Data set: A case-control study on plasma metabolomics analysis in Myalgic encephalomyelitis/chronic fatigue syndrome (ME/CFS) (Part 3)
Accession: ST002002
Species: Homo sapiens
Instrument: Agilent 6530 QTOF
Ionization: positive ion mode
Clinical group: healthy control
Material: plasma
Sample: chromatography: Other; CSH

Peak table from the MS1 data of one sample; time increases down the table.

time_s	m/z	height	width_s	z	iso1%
4	214.095	2.8e3	2	-	-
4	136.067	2.7e3	3	-	-
5	338.086	2.7e3	4	-	-
5	226.213	2.9e3	5	-	-
7	214.090	4.3e3	12	-	-
8	241.217	2.7e3	8	-	-
8	167.019	2.6e3	5	-	-
8	136.073	2.5e3	5	-	-
9	253.229	3.0e3	3	-	-
9	138.126	4.5e3	7	-	-
12	246.242	2.7e3	16	-	-
12	224.132	2.9e3	3	-	-
13	140.080	3.3e3	3	-	-
14	272.259	4.6e3	4	-	-
14	237.175	2.6e3	7	-	-
15	139.122	2.9e3	6	-	-
16	253.233	3.0e3	6	-	-
16	522.875	2.6e3	5	-	-
17	130.098	3.2e3	4	-	-
17	272.146	2.8e3	4	-	-
18	383.331	2.5e3	3	-	-
18	272.264	4.9e3	11	-	-
18	231.142	2.6e3	5	-	-
19	168.120	2.5e3	4	-	-
19	242.121	5.7e3	11	-	-
20	125.095	6.9e3	3	-	-
20	301.147	5.1e3	4	-	-
20	152.047	4.0e3	3	-	-
20	224.128	3.2e3	6	-	-
20	222.118	3.2e3	4	-	-
20	228.109	3.2e3	4	-	-
20	167.016	2.6e3	12	-	-
21	212.193	3.3e3	7	-	-
22	153.132	2.6e3	3	-	-
23	136.065	3.1e3	3	-	-
23	217.111	2.5e3	7	-	-
24	135.082	4.0e3	21	-	-
24	241.218	3.3e3	10	-	-
24	226.210	3.1e3	2	-	-
25	218.126	3.1e3	8	-	-
25	565.947	2.4e3	18	-	-
25	228.105	4.1e3	5	-	-
25	214.093	3.9e3	8	-	-
25	222.112	3.4e3	3	-	-
25	453.227	2.9e3	8	-	-
25	167.099	2.7e3	5	-	-
26	189.059	2.5e3	11	-	-
26	350.251	6.1e3	11	-	-
26	144.109	4.7e3	3	-	-
26	138.058	3.1e3	2	-	-
27	204.123	7.8e3	3	-	-
27	550.627	7.8e3	2	-	-
27	258.100	7.5e3	26	-	-
27	130.100	6.1e3	4	-	-
27	608.385	4.2e3	2	-	-
27	305.158	1.2e4	2	-	-
27	139.051	1.1e4	2	-	-
27	283.175	1.1e4	2	-	-
27	141.112	1.0e4	2	-	-
27	520.333	7.3e3	4	-	-
27	349.179	7.1e3	3	-	-
27	134.116	6.9e3	2	-	-
27	210.123	6.9e3	2	-	-
27	138.125	5.2e3	12	-	-
27	564.360	4.3e3	4	1	41
27	158.152	4.0e3	3	-	-
27	219.112	3.3e3	2	-	-
28	476.305	1.2e4	3	1	27
28	327.199	5.9e3	3	-	-
28	696.437	2.4e3	5	-	-
28	165.112	7.9e3	3	-	-
28	306.158	7.0e3	3	-	-
28	247.145	5.3e3	4	-	-
28	293.242	5.2e3	2	-	-
29	209.138	8.1e3	5	-	-
29	125.089	6.7e3	5	-	-
29	177.108	4.7e3	4	-	-
29	135.088	3.9e3	2	-	-
29	331.186	3.5e3	1	-	-
29	188.122	3.4e3	2	-	-
29	224.136	3.4e3	4	-	-
29	183.110	2.9e3	2	-	-
29	267.254	2.6e3	4	-	-
29	652.413	2.5e3	2	-	-
30	237.167	7.0e3	2	-	-
30	162.116	5.0e3	6	-	-
30	235.179	8.6e3	2	-	-
30	283.261	5.3e3	25	-	-
30	189.109	3.8e3	3	-	-
30	222.123	2.8e3	3	-	-
31	391.285	2.5e3	6	-	-
31	181.117	2.4e3	2	-	-
32	200.164	1.2e4	4	-	-
32	125.986	8.2e3	22	-	-
32	363.214	4.6e3	2	-	-
32	306.191	1.0e4	3	1	30
32	331.209	9.4e3	2	-	-
32	271.154	8.2e3	4	-	-
32	326.253	6.6e3	2	-	-
32	272.155	3.0e3	3	-	-
33	313.190	7.4e3	2	-	-
33	331.292	5.8e3	4	-	-
33	167.012	5.5e3	17	-	-
33	229.140	4.8e3	4	-	-
33	267.165	3.4e3	2	-	-
33	390.284	2.8e3	19	-	-
33	214.182	6.5e3	3	-	-
33	224.184	5.0e3	2	-	-
33	455.187	3.6e3	2	-	-
34	247.154	1.1e4	4	-	-
34	301.150	5.9e3	9	-	-
34	242.214	3.9e3	3	-	-
34	270.943	3.5e3	2	-	-
34	125.092	8.8e3	10	-	-
35	398.339	6.0e3	2	-	-
35	390.171	2.7e3	2	-	-
36	432.223	9.6e3	2	-	-
36	419.206	3.2e3	2	-	-
36	187.124	1.1e4	2	-	-
36	329.314	1.0e4	3	-	-
36	296.232	8.6e3	4	-	-
36	175.145	3.3e3	4	-	-
36	140.073	2.7e3	5	-	-
37	246.241	3.2e3	17	-	-
37	391.277	2.6e3	2	-	-
37	165.115	4.3e3	5	-	-
37	276.194	3.1e3	3	-	-
37	442.328	2.5e3	3	-	-
38	300.146	1.1e4	40	-	-
38	212.185	3.6e3	9	-	-
38	253.232	3.5e3	6	-	-
38	378.218	3.0e3	4	-	-
38	257.169	9.3e3	5	-	-
38	213.189	9.3e3	17	-	-
38	138.126	5.4e3	15	-	-
38	258.167	3.8e3	4	-	-
38	228.105	3.6e3	14	-	-
38	522.882	2.6e3	8	-	-
39	323.195	5.1e3	13	-	-
39	135.085	4.1e3	5	-	-
39	381.306	4.1e3	4	-	-
39	241.218	3.1e3	8	-	-
39	240.195	3.0e3	2	-	-
39	380.278	2.9e3	13	-	-
39	189.113	2.5e3	4	-	-
40	162.117	3.1e3	4	-	-
41	343.296	8.9e3	2	-	-
41	139.122	3.4e3	4	-	-
41	262.073	1.1e4	2	-	-
41	418.241	9.2e3	2	-	-
41	224.130	2.7e3	4	-	-
42	423.200	6.8e3	3	-	-
42	373.248	5.9e3	2	-	-
42	362.231	5.9e3	3	-	-
42	214.088	5.4e3	5	-	-
42	439.216	5.1e3	4	-	-
42	255.230	4.6e3	3	-	-
42	342.262	4.4e3	6	-	-
43	269.204	9.4e3	5	-	-
43	226.205	5.3e3	4	-	-
43	237.171	2.9e3	8	-	-
43	123.083	2.8e3	4	-	-
43	338.094	2.6e3	8	-	-
43	283.183	2.4e3	4	-	-
44	318.191	1.3e4	3	-	-
44	301.158	8.4e3	2	-	-
45	165.112	6.0e3	26	-	-
45	368.277	5.3e3	2	-	-
45	214.093	4.8e3	6	-	-
45	228.201	4.0e3	4	-	-
46	167.015	4.3e3	25	-	-
47	363.262	9.0e3	2	-	-
47	301.286	5.1e3	5	-	-
47	285.288	6.0e3	2	-	-
48	258.102	5.7e3	4	-	-
48	344.276	4.4e3	4	-	-
49	162.116	3.4e3	9	-	-
49	224.126	2.4e3	12	-	-
50	453.227	2.5e3	29	-	-
51	330.211	5.1e3	5	-	-
51	212.189	4.6e3	3	-	-
51	130.102	3.1e3	4	-	-
51	383.325	2.8e3	5	-	-
51	189.112	2.5e3	6	-	-
51	172.116	8.4e3	3	-	-
51	200.235	4.9e3	4	-	-
52	272.257	9.9e3	4	-	-
52	258.098	5.3e3	7	-	-
52	618.346	3.3e3	2	-	-
52	218.120	3.2e3	3	-	-
52	222.118	2.6e3	9	-	-
52	299.257	2.4e3	4	-	-
52	390.285	2.4e3	6	-	-
52	308.210	2.6e3	4	-	-
53	138.125	4.5e3	11	-	-
53	337.232	3.7e3	3	-	-
53	297.243	6.6e3	5	-	-
53	280.243	3.0e3	2	-	-
53	222.114	2.5e3	13	-	-
53	302.144	2.5e3	8	-	-
54	214.192	2.5e3	5	-	-
54	272.153	2.4e3	7	-	-
54	376.305	1.0e4	3	1	30
54	228.111	3.6e3	5	-	-
54	139.116	3.5e3	3	-	-
54	276.194	3.0e3	2	-	-
54	381.276	2.4e3	3	-	-
55	420.331	5.4e3	3	1	38
55	253.230	4.4e3	11	-	-
55	380.279	4.0e3	16	-	-
55	338.092	3.1e3	6	-	-
55	250.987	7.4e3	20	-	-
55	274.034	6.5e3	2	1	25
55	478.320	3.8e3	4	-	-
56	130.102	3.8e3	11	-	-
56	167.103	3.0e3	10	-	-
57	371.323	9.6e3	2	-	-
57	214.090	4.3e3	11	-	-
57	246.240	2.8e3	6	-	-
57	125.087	6.5e3	9	-	-
57	323.197	5.2e3	22	-	-
57	239.151	3.9e3	5	-	-
57	135.080	3.2e3	4	-	-
57	510.249	2.5e3	2	-	-
57	301.288	2.5e3	8	-	-
58	255.230	4.4e3	16	-	-
58	239.146	3.4e3	5	-	-
58	218.123	3.3e3	9	-	-
58	301.145	5.7e3	18	-	-
58	511.252	2.6e3	2	-	-
59	350.301	7.0e3	3	-	-
59	157.113	3.1e3	11	-	-
59	276.194	2.7e3	3	-	-
59	189.058	2.5e3	8	-	-
59	136.063	2.7e3	3	-	-
60	125.091	7.2e3	16	-	-
60	344.225	5.9e3	4	-	-
60	346.241	3.5e3	4	-	-
60	162.118	2.8e3	4	-	-
61	448.327	7.4e3	3	-	-
61	241.220	4.6e3	14	-	-
61	283.181	2.7e3	5	-	-
62	518.325	2.4e3	5	-	-
62	144.175	2.4e3	5	-	-
62	316.228	7.9e3	3	-	-
62	524.476	6.8e3	3	1	50
62	258.098	5.4e3	6	-	-
62	138.127	4.0e3	4	-	-
62	459.354	3.7e3	2	-	-
62	538.493	3.1e3	3	-	-
62	228.201	2.8e3	5	-	-
62	173.077	2.5e3	3	-	-
63	481.411	6.4e3	3	-	-
63	272.263	5.1e3	7	-	-
63	350.296	7.1e3	3	-	-
63	276.198	3.5e3	4	-	-
63	301.285	2.6e3	4	-	-
64	270.204	6.6e3	4	-	-
64	514.393	4.3e3	2	-	-
64	391.284	2.5e3	20	-	-
64	470.367	4.3e3	2	-	-
64	270.022	2.8e3	29	-	-
64	140.074	2.5e3	9	-	-
64	426.341	2.4e3	2	-	-
65	331.280	3.2e3	5	-	-
65	383.325	3.1e3	4	-	-
66	255.233	5.2e3	3	-	-
66	509.478	4.5e3	2	-	-
66	218.123	3.1e3	3	-	-
66	246.242	2.8e3	5	-	-
66	239.151	3.5e3	6	-	-
66	523.496	2.5e3	2	-	-
67	228.108	3.0e3	6	-	-
67	329.314	4.7e3	3	-	-
67	304.299	4.1e3	2	-	-
67	157.117	3.5e3	7	-	-
67	179.119	2.4e3	3	-	-
68	152.057	3.2e3	7	-	-
68	748.038	2.5e3	21	-	-
68	372.310	2.6e3	2	-	-
69	150.106	2.8e3	6	-	-
69	205.187	3.2e3	5	-	-
69	502.306	2.9e3	3	-	-
69	304.304	2.5e3	4	-	-
70	568.339	1.2e4	2	-	-
71	122.066	1.2e4	3	-	-
71	166.100	7.4e3	54	-	-
71	526.294	2.7e3	2	-	-
71	380.280	2.5e3	12	-	-
71	323.193	3.9e3	7	-	-
71	146.153	2.6e3	15	-	-
72	371.246	9.1e3	2	1	33
72	272.260	5.2e3	8	-	-
72	214.088	3.5e3	5	-	-
72	308.211	3.2e3	5	-	-
73	482.323	1.1e4	3	1	27
73	283.261	4.6e3	42	-	-
73	139.121	4.5e3	13	-	-
73	358.243	3.3e3	5	-	-
73	287.270	3.3e3	3	-	-
74	138.125	5.3e3	14	-	-
74	253.234	3.8e3	3	-	-
74	503.302	3.5e3	3	-	-
74	130.103	3.4e3	5	-	-
74	330.331	2.7e3	4	-	-
74	502.301	5.5e3	2	-	-
74	212.190	5.4e3	7	-	-
74	228.265	5.2e3	2	-	-
74	358.240	4.3e3	6	-	-
75	609.226	8.1e3	3	1	32
75	466.293	6.3e3	3	-	-
75	542.323	5.0e3	3	-	-
75	523.344	3.7e3	2	-	-
75	239.148	3.4e3	10	-	-
75	543.333	3.1e3	5	2	44
75	705.161	2.9e3	3	-	-
75	228.200	2.4e3	3	-	-
75	486.357	5.5e3	2	-	-
75	398.317	4.8e3	4	-	-
75	281.247	2.5e3	5	-	-
75	145.093	2.4e3	8	-	-
76	478.298	4.2e3	4	1	41
76	276.198	3.0e3	12	-	-
76	704.515	2.7e3	2	-	-
76	840.567	2.4e3	4	-	-
76	572.333	6.5e3	2	1	34
76	796.542	4.6e3	2	-	-
76	228.107	3.7e3	10	-	-
77	752.514	8.0e3	2	1	33
77	214.092	3.6e3	11	-	-
77	936.564	3.2e3	4	1	71
77	660.485	3.0e3	3	-	-
77	892.540	2.8e3	4	1	81
77	708.489	9.4e3	3	1	43
77	125.093	7.3e3	6	-	-
77	804.489	3.5e3	4	1	51
77	848.510	2.9e3	3	1	78
78	484.384	6.9e3	2	-	-
78	616.458	3.9e3	3	-	-
78	760.464	3.1e3	3	-	-
78	218.122	2.9e3	6	-	-
78	122.064	1.2e4	5	-	-
78	378.355	1.1e4	3	-	-
78	396.331	6.4e3	3	1	32
78	440.358	6.0e3	3	-	-
78	528.411	4.1e3	3	-	-
79	350.293	6.5e3	3	-	-
79	400.305	5.0e3	3	-	-
79	151.094	3.8e3	9	-	-
79	570.356	3.2e3	4	-	-
79	548.339	3.2e3	4	-	-
79	444.330	8.0e3	3	-	-
79	144.173	3.7e3	39	-	-
79	222.117	3.0e3	9	-	-
80	133.142	2.6e3	13	-	-
80	281.164	5.4e3	7	-	-
80	242.123	4.5e3	6	-	-
80	253.238	3.6e3	4	-	-
80	140.078	2.8e3	3	-	-
81	258.277	1.1e4	3	-	-
81	226.212	5.2e3	4	-	-
81	508.340	3.1e3	3	-	-
81	136.067	2.6e3	5	-	-
81	559.949	2.4e3	16	-	-
82	585.224	4.5e3	3	1	34
82	471.379	3.7e3	3	-	-
82	152.051	2.9e3	3	-	-
82	272.264	4.9e3	17	-	-
82	271.228	2.5e3	4	-	-
83	372.344	1.0e4	2	-	-
83	242.121	4.9e3	54	-	-
83	239.151	4.0e3	9	-	-
83	426.201	2.4e3	34	-	-
83	416.380	4.3e3	2	-	-
83	196.124	2.4e3	7	-	-
84	276.193	2.6e3	5	-	-
84	399.356	5.4e3	2	-	-
84	323.195	4.3e3	15	-	-
85	350.292	7.1e3	4	-	-
85	327.157	3.5e3	3	-	-
85	123.087	2.7e3	5	-	-
86	424.341	8.6e3	3	1	31
86	218.122	2.7e3	5	-	-
86	300.145	8.7e3	12	-	-
86	139.120	4.0e3	9	-	-
86	367.265	2.9e3	16	-	-
87	122.063	1.3e4	4	-	-
87	120.092	2.7e3	8	-	-
87	250.987	6.7e3	13	-	-
87	338.092	3.9e3	10	-	-
87	301.291	3.3e3	11	-	-
87	331.283	3.3e3	13	-	-
87	157.110	2.5e3	4	-	-
88	212.192	5.4e3	6	-	-
88	471.375	3.7e3	2	-	-
88	224.126	2.4e3	4	-	-
88	162.119	3.3e3	8	-	-
89	332.328	4.2e3	3	-	-
89	570.355	3.0e3	3	-	-
89	196.136	2.4e3	5	-	-
